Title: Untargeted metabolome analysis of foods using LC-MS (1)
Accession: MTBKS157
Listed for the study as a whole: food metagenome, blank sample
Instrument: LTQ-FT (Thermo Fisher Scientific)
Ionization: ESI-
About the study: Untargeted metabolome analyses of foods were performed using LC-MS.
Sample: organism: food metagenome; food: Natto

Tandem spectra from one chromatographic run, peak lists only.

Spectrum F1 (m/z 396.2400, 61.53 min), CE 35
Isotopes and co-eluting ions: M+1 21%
352.2938, int 5; 366.3013, int 100; 378.3933, int 4

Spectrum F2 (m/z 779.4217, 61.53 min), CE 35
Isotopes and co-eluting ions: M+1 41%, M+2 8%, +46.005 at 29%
419.8035, int 4; 443.4663, int 4; 451.4164, int 31; 471.4858, int 53; 509.3832, int 6; 553.3899, int 4; 567.2592, int 15; 585.5218, int 6; 614.5226, int 4; 629.5211, int 100; 632.3390, int 4; 670.8832, int 5; 735.1691, int 20; 746.4106, int 4; 747.4736, int 5; 748.2720, int 7; 749.2614, int 6; 761.3669, int 22; 770.0676, int 4

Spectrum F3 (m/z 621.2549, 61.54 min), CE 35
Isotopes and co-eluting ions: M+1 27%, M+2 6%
263.1260, int 11; 315.1553, int 6; 323.1413, int 100; 336.2151, int 4; 459.3595, int 6; 477.3369, int 18; 483.2779, int 4; 519.1837, int 5; 520.4423, int 48; 521.4800, int 10; 576.5690, int 8; 577.6015, int 11; 590.5728, int 5; 602.4626, int 7; 603.3190, int 6; 611.3062, int 4

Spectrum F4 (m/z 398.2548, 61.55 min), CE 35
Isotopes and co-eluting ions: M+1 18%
368.2537, int 100; 380.2100, int 9

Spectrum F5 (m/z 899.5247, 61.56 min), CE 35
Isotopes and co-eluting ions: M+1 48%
405.2573, int 4; 485.3503, int 11; 568.5139, int 15; 573.3605, int 21; 636.4578, int 5; 731.5603, int 27; 811.4506, int 100; 881.5634, int 6

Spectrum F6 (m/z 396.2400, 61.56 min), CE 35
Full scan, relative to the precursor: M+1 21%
352.3617, int 9; 366.3029, int 100; 378.2432, int 4

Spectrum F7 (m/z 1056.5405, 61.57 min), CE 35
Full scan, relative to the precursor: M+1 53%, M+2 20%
941.5957, int 100; 1012.0308, int 4; 1012.6866, int 17; 1038.5851, int 7

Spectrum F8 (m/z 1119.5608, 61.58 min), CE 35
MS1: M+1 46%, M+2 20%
383.1692, int 7; 525.5466, int 15; 597.3529, int 8; 615.6359, int 5; 633.4843, int 5; 643.2991, int 5; 751.4880, int 4; 777.4780, int 10; 795.6119, int 6; 895.7419, int 10; 939.5568, int 6; 957.6575, int 25; 1057.6545, int 10; 1074.4191, int 7; 1075.9315, int 6; 1089.6212, int 7; 1100.7089, int 42; 1101.6106, int 100

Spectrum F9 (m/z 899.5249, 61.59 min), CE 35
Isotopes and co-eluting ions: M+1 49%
405.4178, int 4; 485.3414, int 13; 568.5510, int 13; 573.4570, int 21; 636.4913, int 5; 731.5737, int 33; 811.4909, int 100

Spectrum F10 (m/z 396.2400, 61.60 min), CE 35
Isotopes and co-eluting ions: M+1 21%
352.2985, int 20; 366.3669, int 100; 378.2780, int 5

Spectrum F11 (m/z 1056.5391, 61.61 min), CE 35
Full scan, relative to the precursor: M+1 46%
941.6035, int 100; 994.6948, int 5; 1012.6172, int 22; 1038.5747, int 5

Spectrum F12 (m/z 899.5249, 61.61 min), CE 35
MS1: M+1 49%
405.2216, int 6; 485.3320, int 16; 486.3693, int 7; 568.5378, int 15; 569.4445, int 7; 573.4440, int 32; 574.4227, int 14; 731.5266, int 33; 732.6541, int 22; 768.6229, int 4; 811.5042, int 96; 812.4990, int 100; 856.5769, int 5; 881.6303, int 4; 882.6080, int 5

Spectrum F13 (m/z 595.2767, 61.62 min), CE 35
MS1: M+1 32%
172.0989, int 5; 240.8687, int 7; 257.1502, int 5; 275.0807, int 100; 276.0315, int 7; 319.1406, int 17; 533.3764, int 8; 534.5343, int 7; 535.4733, int 6; 550.4216, int 12; 551.5992, int 10; 559.2830, int 4; 573.8382, int 4; 576.6379, int 24; 577.4300, int 72

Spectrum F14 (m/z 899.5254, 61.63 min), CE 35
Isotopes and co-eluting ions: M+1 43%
405.3598, int 4; 485.3474, int 8; 568.4407, int 11; 573.4518, int 19; 731.5554, int 30; 811.4793, int 100

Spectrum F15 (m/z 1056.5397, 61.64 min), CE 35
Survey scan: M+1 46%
941.5304, int 100; 994.6097, int 4; 1012.5396, int 23; 1038.3538, int 7

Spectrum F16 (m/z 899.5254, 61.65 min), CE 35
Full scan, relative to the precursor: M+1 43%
405.3664, int 6; 485.2930, int 11; 486.3725, int 5; 568.4414, int 11; 569.5800, int 6; 573.3334, int 25; 574.4106, int 10; 637.3889, int 4; 731.4885, int 24; 732.5048, int 25; 768.3084, int 8; 811.4937, int 100; 812.5427, int 70; 882.5718, int 7

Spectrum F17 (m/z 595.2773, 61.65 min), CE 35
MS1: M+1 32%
275.1057, int 100; 276.1587, int 6; 279.3374, int 4; 319.1214, int 19; 533.3287, int 5; 534.4520, int 9; 550.3633, int 19; 551.3621, int 9; 576.4495, int 16; 577.3011, int 70

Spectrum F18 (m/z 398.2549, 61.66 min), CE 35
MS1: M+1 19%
311.2777, int 7; 312.3465, int 5; 368.3138, int 68; 369.3267, int 100; 380.3363, int 5; 381.3660, int 10

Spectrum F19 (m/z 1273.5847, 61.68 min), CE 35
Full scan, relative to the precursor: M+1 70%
923.5122, int 16; 967.6537, int 22; 968.5675, int 11; 1007.4829, int 14; 1009.4478, int 20; 1025.4248, int 32; 1026.6908, int 20; 1043.5243, int 24; 1044.6704, int 16; 1051.3818, int 17; 1061.5470, int 11; 1067.4832, int 27; 1085.4575, int 26; 1086.5670, int 15; 1093.4988, int 29; 1094.6077, int 13; 1127.5103, int 12; 1213.4797, int 35; 1214.4279, int 29; 1231.5426, int 100; 1232.5442, int 74; 1255.6207, int 14

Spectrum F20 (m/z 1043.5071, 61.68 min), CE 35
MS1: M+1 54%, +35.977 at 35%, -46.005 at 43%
629.4008, int 13; 835.0636, int 16; 854.9701, int 34; 875.4589, int 13; 877.5546, int 11; 897.5905, int 17; 912.5983, int 12; 928.5531, int 13; 947.6377, int 27; 968.3722, int 23; 981.4973, int 20; 997.4141, int 17; 998.7325, int 49; 999.7673, int 53; 1008.4713, int 14; 1011.7748, int 14; 1012.5341, int 23; 1013.6252, int 38; 1021.1447, int 14; 1024.9226, int 100; 1025.5885, int 75; 1028.3304, int 12

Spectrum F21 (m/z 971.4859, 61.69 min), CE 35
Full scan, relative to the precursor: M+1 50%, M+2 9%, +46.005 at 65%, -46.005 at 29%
340.0315, int 23; 453.1451, int 12; 495.3872, int 19; 508.3060, int 25; 539.4730, int 54; 585.2972, int 20; 611.2284, int 20; 614.4215, int 31; 629.4821, int 32; 634.0695, int 16; 709.6920, int 17; 791.6732, int 11; 797.6445, int 13; 809.1214, int 17; 867.5175, int 39; 896.9732, int 45; 909.3597, int 30; 927.1949, int 16; 937.6188, int 14; 939.2791, int 26; 949.1185, int 24; 953.2689, int 100

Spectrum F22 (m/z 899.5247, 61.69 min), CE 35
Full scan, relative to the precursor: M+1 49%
405.3478, int 8; 485.3144, int 12; 486.2839, int 5; 568.4998, int 11; 569.5473, int 7; 573.4048, int 23; 574.4825, int 11; 731.4942, int 24; 732.6054, int 31; 811.4978, int 100; 812.4849, int 77; 856.4652, int 13; 882.4854, int 9

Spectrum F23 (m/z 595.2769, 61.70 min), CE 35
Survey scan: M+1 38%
172.1025, int 6; 275.1195, int 100; 276.1376, int 5; 279.1984, int 6; 319.2170, int 20; 534.3740, int 9; 535.4401, int 4; 550.3144, int 12; 551.3626, int 13; 552.4385, int 4; 576.3173, int 12; 577.3262, int 68

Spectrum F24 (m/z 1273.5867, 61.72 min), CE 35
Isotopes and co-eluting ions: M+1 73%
749.4847, int 10; 845.5868, int 5; 863.4718, int 9; 877.4427, int 7; 881.5477, int 7; 907.4506, int 6; 923.4954, int 8; 967.4828, int 17; 1007.4435, int 8; 1009.4069, int 19; 1025.5121, int 30; 1043.4833, int 22; 1051.3544, int 6; 1061.6230, int 7; 1067.4470, int 11; 1085.5128, int 17; 1093.5022, int 14; 1103.4216, int 4; 1212.9993, int 4; 1213.6653, int 23; 1231.4456, int 100; 1254.4670, int 7

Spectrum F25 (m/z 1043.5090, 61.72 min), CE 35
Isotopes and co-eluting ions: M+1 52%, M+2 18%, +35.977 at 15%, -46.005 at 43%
692.5891, int 11; 702.5855, int 18; 730.8787, int 12; 744.5305, int 11; 771.3614, int 10; 881.5835, int 9; 894.7893, int 10; 909.2346, int 18; 925.8998, int 9; 941.9076, int 9; 956.8525, int 10; 991.4719, int 22; 998.3641, int 13; 999.1646, int 41; 1000.0012, int 21; 1006.2670, int 10; 1008.4667, int 26; 1012.6797, int 33; 1019.0996, int 17; 1021.5073, int 12; 1025.0850, int 100; 1025.8010, int 58

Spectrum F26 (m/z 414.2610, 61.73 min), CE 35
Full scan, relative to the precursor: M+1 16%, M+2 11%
297.2522, int 5; 369.3791, int 4; 370.3710, int 9; 384.4440, int 4; 396.2942, int 100

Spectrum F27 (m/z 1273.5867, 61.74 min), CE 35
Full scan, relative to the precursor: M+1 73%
864.4313, int 12; 882.5940, int 9; 924.4009, int 14; 968.4857, int 26; 969.4551, int 12; 1008.4581, int 15; 1009.6718, int 10; 1026.4430, int 37; 1027.3914, int 12; 1044.5081, int 33; 1045.6731, int 10; 1052.6753, int 12; 1062.6602, int 9; 1068.4739, int 18; 1069.5580, int 9; 1086.6262, int 27; 1094.5239, int 25; 1214.5490, int 43; 1215.5469, int 24; 1231.9652, int 28; 1232.6207, int 100; 1233.6484, int 53

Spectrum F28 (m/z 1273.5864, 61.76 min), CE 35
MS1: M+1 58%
845.4159, int 7; 863.5516, int 10; 881.5652, int 9; 923.5941, int 9; 925.6265, int 6; 949.4709, int 5; 967.4485, int 23; 989.5186, int 5; 1007.4725, int 9; 1009.5417, int 20; 1025.5876, int 42; 1043.4843, int 24; 1051.5505, int 10; 1061.5137, int 6; 1067.6390, int 13; 1085.4319, int 21; 1093.6429, int 18; 1103.5178, int 5; 1171.5507, int 7; 1189.4747, int 8; 1213.5569, int 33; 1231.5375, int 100

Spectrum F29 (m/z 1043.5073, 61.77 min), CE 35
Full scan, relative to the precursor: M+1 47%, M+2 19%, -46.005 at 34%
583.8273, int 10; 596.9149, int 13; 633.9503, int 8; 653.6489, int 14; 702.5795, int 11; 730.6779, int 13; 811.9443, int 8; 835.3053, int 10; 846.4796, int 8; 881.7419, int 11; 913.0713, int 19; 995.1226, int 17; 997.5715, int 15; 999.3276, int 45; 1010.4347, int 16; 1012.1123, int 25; 1012.8562, int 23; 1013.6040, int 10; 1016.1375, int 13; 1021.2024, int 25; 1024.8258, int 97; 1025.5046, int 100

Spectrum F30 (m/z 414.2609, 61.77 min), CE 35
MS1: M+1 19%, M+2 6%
271.2530, int 6; 297.2317, int 6; 369.3409, int 5; 370.3159, int 5; 396.3855, int 100
